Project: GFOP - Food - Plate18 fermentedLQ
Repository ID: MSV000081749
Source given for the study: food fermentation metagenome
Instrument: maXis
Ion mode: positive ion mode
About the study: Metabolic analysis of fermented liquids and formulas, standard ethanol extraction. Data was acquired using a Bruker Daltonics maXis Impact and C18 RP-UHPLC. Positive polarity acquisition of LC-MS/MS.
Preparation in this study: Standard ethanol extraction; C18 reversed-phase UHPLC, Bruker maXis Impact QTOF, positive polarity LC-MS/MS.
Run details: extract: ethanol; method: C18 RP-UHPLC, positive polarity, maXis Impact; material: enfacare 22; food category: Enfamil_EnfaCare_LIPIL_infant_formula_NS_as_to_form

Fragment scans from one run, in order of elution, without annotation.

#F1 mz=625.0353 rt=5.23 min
477.9884 | 46
540.0057 | 117
558.0173 | 42
622.0289 | 999
623.0312 | 177

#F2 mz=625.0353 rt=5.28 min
540.0054 | 110
622.0286 | 999
623.0317 | 185

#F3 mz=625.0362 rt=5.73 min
540.0052 | 108
622.0290 | 999
623.0312 | 162

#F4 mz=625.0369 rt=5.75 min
477.9882 | 44
540.0056 | 116
622.0289 | 999
623.0313 | 172

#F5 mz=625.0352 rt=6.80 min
477.9890 | 40
540.0063 | 105
558.0156 | 41
622.0290 | 999
623.0317 | 179

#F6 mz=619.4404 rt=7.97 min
331.9547 | 104
351.9595 | 87
353.9560 | 50
393.9689 | 189
413.9748 | 128
415.9718 | 125
455.9860 | 180
457.9843 | 49
475.9933 | 217
477.9894 | 353
540.0054 | 999
541.0103 | 73
558.0168 | 370
619.4365 | 53

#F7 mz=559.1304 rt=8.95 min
223.0608 | 91
225.0530 | 107
226.0444 | 32
227.0379 | 47
285.0095 | 38
286.0065 | 25
287.0077 | 51
299.0558 | 85
300.0723 | 49
301.0603 | 95
355.0696 | 41
356.0628 | 42
357.0647 | 136
358.0677 | 69
559.1316 | 999

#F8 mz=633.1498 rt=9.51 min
149.0458 | 34
223.0629 | 73
224.0635 | 52
225.0466 | 47
285.0088 | 44
287.0049 | 50
299.0608 | 63
300.0602 | 45
301.0618 | 64
355.0688 | 107
356.0688 | 92
357.0683 | 163
358.0687 | 60
359.0258 | 39
361.0273 | 37
371.0988 | 29
373.0963 | 54
633.1483 | 999

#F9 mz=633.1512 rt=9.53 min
223.0625 | 79
224.0635 | 40
225.0446 | 38
285.0125 | 27
286.0102 | 32
287.0052 | 51
299.0629 | 59
300.0608 | 36
301.0587 | 77
355.0678 | 67
356.0710 | 60
357.0677 | 182
358.0682 | 53
359.0273 | 26
361.0249 | 38
372.1047 | 28
373.0979 | 41
633.1509 | 999

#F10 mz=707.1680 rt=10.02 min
184.0727 | 424
185.0759 | 35
223.0640 | 80
225.0612 | 46
286.0093 | 30
299.0616 | 47
300.0614 | 37
301.0583 | 36
355.0688 | 54
356.0708 | 97
357.0673 | 114
358.0705 | 36
359.0276 | 44
361.0271 | 48
373.0981 | 37
431.0854 | 37
563.5000 | 34
707.1682 | 999

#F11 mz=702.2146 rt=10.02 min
184.0726 | 946
223.0623 | 455
225.0409 | 183
285.0091 | 311
297.0822 | 129
299.0617 | 427
300.0623 | 137
301.0616 | 128
341.0155 | 127
355.0697 | 999
356.0706 | 418
357.0677 | 229
359.0284 | 525
371.1009 | 319
372.0981 | 149
373.0818 | 116
429.0882 | 245
563.5035 | 126

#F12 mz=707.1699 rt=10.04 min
124.9996 | 61
167.0566 | 35
184.0719 | 862
185.0760 | 78
223.0623 | 53
285.0075 | 55
299.0634 | 76
301.0569 | 80
355.0698 | 89
356.0688 | 37
357.0694 | 112
359.0286 | 36
361.0271 | 48
563.4984 | 105
564.5178 | 36
707.1689 | 999

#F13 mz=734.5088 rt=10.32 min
127.1105 | 231
327.2520 | 999
328.2549 | 225
493.3501 | 70

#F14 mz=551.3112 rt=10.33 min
80.9466 | 225
82.9450 | 291
282.2782 | 177
296.2530 | 236
327.2500 | 218
349.2269 | 155
493.3491 | 999
494.3545 | 318
548.0312 | 207

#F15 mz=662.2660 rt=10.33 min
127.1119 | 61
195.0875 | 41
327.2524 | 280
328.2559 | 59
349.2339 | 156
493.3496 | 999
494.3529 | 289
495.3577 | 41

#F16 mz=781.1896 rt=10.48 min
184.0726 | 999
299.0590 | 79
355.0725 | 94
356.0684 | 55
357.0668 | 130
359.0266 | 55
431.0915 | 50
683.5868 | 59
781.1891 | 773

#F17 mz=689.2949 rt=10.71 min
195.0858 | 192
327.2527 | 110
349.2339 | 67
355.2844 | 175
356.2840 | 47
377.2660 | 127
521.3815 | 999
522.3837 | 404
523.3875 | 74

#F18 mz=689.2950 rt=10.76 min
327.2520 | 93
349.2346 | 57
355.2836 | 134
377.2657 | 86
521.3809 | 999
522.3842 | 303
523.3885 | 63

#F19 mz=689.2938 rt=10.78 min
127.1127 | 48
327.2520 | 63
349.2326 | 60
355.2834 | 191
356.2852 | 49
377.2651 | 109
521.3818 | 999
522.3853 | 335
523.3858 | 55

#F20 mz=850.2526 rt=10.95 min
223.0619 | 212
281.0507 | 124
285.0084 | 166
297.0841 | 136
299.0622 | 429
300.0607 | 125
341.0143 | 110
355.0685 | 999
356.0685 | 330
357.0690 | 202
359.0240 | 251
371.0999 | 393
372.1065 | 98
429.0879 | 209
430.0905 | 98
445.1164 | 117
685.5411 | 176
686.5366 | 76

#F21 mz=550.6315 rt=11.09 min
355.2824 | 58
550.6300 | 999

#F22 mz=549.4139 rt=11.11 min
127.1127 | 101
155.1445 | 268
355.2841 | 594
356.2883 | 84
377.2701 | 158
378.2681 | 116
383.3096 | 176
405.2904 | 109
549.4147 | 999

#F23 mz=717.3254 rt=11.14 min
195.0871 | 52
355.2838 | 133
356.2878 | 46
377.2626 | 85
383.3161 | 74
405.2957 | 54
549.4127 | 999
550.4164 | 414
551.4157 | 68

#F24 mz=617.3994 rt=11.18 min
155.1435 | 62
331.9517 | 70
351.9545 | 70
355.2831 | 166
356.2896 | 55
377.2632 | 106
383.3152 | 81
393.9664 | 119
405.2964 | 70
413.9735 | 76
415.9744 | 65
455.9864 | 156
475.9894 | 166
477.9858 | 257
540.0061 | 700
549.4117 | 999
550.4173 | 375
558.0182 | 226

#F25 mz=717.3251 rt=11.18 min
195.0863 | 54
355.2810 | 101
377.2646 | 97
383.3138 | 88
549.4126 | 999
550.4158 | 319
551.4192 | 59

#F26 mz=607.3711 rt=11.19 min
80.9486 | 300
82.9435 | 64
355.2828 | 159
377.2672 | 63
378.2698 | 46
383.3127 | 52
405.2946 | 71
549.4119 | 999
550.4141 | 270
605.4065 | 64

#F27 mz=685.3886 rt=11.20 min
158.9631 | 43
355.2820 | 123
377.2682 | 70
383.3165 | 51
405.2964 | 63
549.4125 | 999
550.4164 | 259
551.4147 | 67
683.4524 | 53

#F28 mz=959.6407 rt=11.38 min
117.0883 | 36
707.4449 | 36
956.6809 | 75
957.6838 | 55
959.6414 | 999

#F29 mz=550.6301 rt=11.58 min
547.4218 | 40
550.6282 | 999

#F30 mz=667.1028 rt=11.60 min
313.1966 | 73
651.7703 | 106
667.1042 | 999

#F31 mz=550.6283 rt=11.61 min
298.3429 | 60
550.6285 | 999

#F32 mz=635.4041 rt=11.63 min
80.9478 | 227
383.3158 | 211
384.3145 | 92
405.2979 | 99
577.4421 | 999
578.4421 | 346
579.4445 | 50
633.4570 | 62

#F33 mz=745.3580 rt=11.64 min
383.3167 | 165
405.2986 | 91
406.2992 | 43
577.4426 | 999
578.4475 | 375
579.4471 | 79

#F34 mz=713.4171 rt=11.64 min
158.9624 | 43
383.3162 | 168
384.3072 | 47
405.2981 | 125
406.2966 | 43
411.3450 | 45
577.4444 | 999
578.4461 | 419
579.4445 | 74
580.4554 | 48

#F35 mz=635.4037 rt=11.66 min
80.9482 | 331
82.9444 | 63
383.3142 | 195
405.2966 | 112
411.3405 | 48
433.3361 | 56
577.4452 | 999
578.4457 | 312
579.4532 | 86
633.4495 | 101

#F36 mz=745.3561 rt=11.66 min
383.3162 | 140
405.2976 | 115
411.3487 | 45
577.4442 | 999
578.4463 | 416
579.4526 | 64

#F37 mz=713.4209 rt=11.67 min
383.3142 | 161
405.3005 | 109
411.3493 | 43
577.4429 | 999
578.4467 | 450
579.4460 | 56

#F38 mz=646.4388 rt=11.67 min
155.1410 | 62
383.3153 | 145
405.3008 | 137
411.3427 | 45
577.4446 | 999
578.4459 | 445
579.4525 | 88

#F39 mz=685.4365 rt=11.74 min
685.4356 | 999

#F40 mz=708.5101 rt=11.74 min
184.0715 | 74
439.1937 | 99
440.2056 | 42
495.2657 | 698
496.2683 | 233
551.2338 | 43
551.3262 | 906
552.3315 | 373
553.3370 | 78
577.4470 | 96
607.3904 | 999
608.3992 | 319
609.3944 | 98
663.4547 | 843
664.4570 | 485
665.4623 | 113
705.4669 | 57

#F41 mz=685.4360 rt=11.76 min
685.4354 | 999

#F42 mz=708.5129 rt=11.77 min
439.2018 | 98
495.2653 | 687
496.2703 | 195
497.2714 | 41
551.3293 | 865
552.3301 | 329
553.3317 | 61
607.3913 | 999
608.3953 | 406
609.3940 | 100
663.4536 | 980
664.4580 | 410
665.4565 | 100

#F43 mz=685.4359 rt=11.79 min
685.4362 | 999

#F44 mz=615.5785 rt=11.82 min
613.3980 | 35
615.5801 | 999

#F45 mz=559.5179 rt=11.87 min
559.4189 | 61
559.5166 | 999

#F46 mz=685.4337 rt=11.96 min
559.5154 | 132
563.4739 | 53
615.4953 | 432
616.4980 | 253
617.5038 | 68
683.4374 | 51
685.4368 | 999

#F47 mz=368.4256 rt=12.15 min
324.3244 | 319
368.4239 | 999

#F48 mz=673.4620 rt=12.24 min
383.3151 | 111
384.3192 | 41
405.2968 | 110
433.3216 | 41
439.3787 | 40
605.4749 | 999
606.4774 | 410
607.4802 | 86

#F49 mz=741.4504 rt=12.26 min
383.3152 | 112
406.3012 | 44
461.3642 | 53
605.4748 | 999
606.4783 | 368
607.4814 | 67

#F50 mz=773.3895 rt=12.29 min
383.3145 | 126
405.2961 | 70
439.3746 | 55
461.3638 | 69
605.4752 | 999
606.4802 | 511
607.4787 | 145

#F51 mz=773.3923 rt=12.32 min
195.0904 | 58
383.3115 | 137
405.3014 | 63
406.3040 | 54
439.3890 | 59
461.3592 | 47
605.4741 | 999
606.4786 | 455
607.4741 | 51

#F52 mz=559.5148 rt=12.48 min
559.4262 | 104
559.5164 | 999

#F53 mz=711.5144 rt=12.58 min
90.9776 | 66
643.5258 | 999
644.4729 | 58
644.5322 | 460
645.5350 | 109
647.5552 | 318
648.5609 | 70
708.4976 | 52
709.5714 | 41

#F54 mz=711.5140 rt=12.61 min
90.9771 | 45
643.5281 | 999
644.5336 | 442
645.5349 | 126
647.5598 | 142

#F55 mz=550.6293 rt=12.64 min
298.3467 | 62
550.6287 | 999

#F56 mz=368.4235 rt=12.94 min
324.3265 | 269
325.3268 | 58
368.4250 | 999

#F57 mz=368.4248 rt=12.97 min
324.3229 | 268
325.3250 | 105
368.4240 | 999

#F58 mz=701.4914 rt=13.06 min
405.2949 | 58
411.3450 | 118
433.3319 | 95
461.3653 | 47
633.5069 | 999
634.5085 | 373
635.5089 | 70

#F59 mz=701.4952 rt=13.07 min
411.3450 | 111
412.3519 | 59
433.3240 | 70
434.3395 | 40
439.3777 | 52
461.3637 | 48
633.5058 | 999
634.5086 | 503
635.5128 | 117

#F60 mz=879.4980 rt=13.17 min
200.9520 | 121
226.9511 | 165
283.0164 | 245
286.9886 | 885
287.9994 | 75
304.9983 | 62
336.9248 | 144
404.9102 | 101
461.2023 | 42
472.8996 | 56
601.5179 | 75
879.4969 | 999

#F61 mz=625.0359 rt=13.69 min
540.0057 | 105
622.0289 | 999
623.0319 | 174

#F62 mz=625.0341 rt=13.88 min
477.9886 | 42
540.0059 | 109
622.0291 | 999
623.0319 | 170
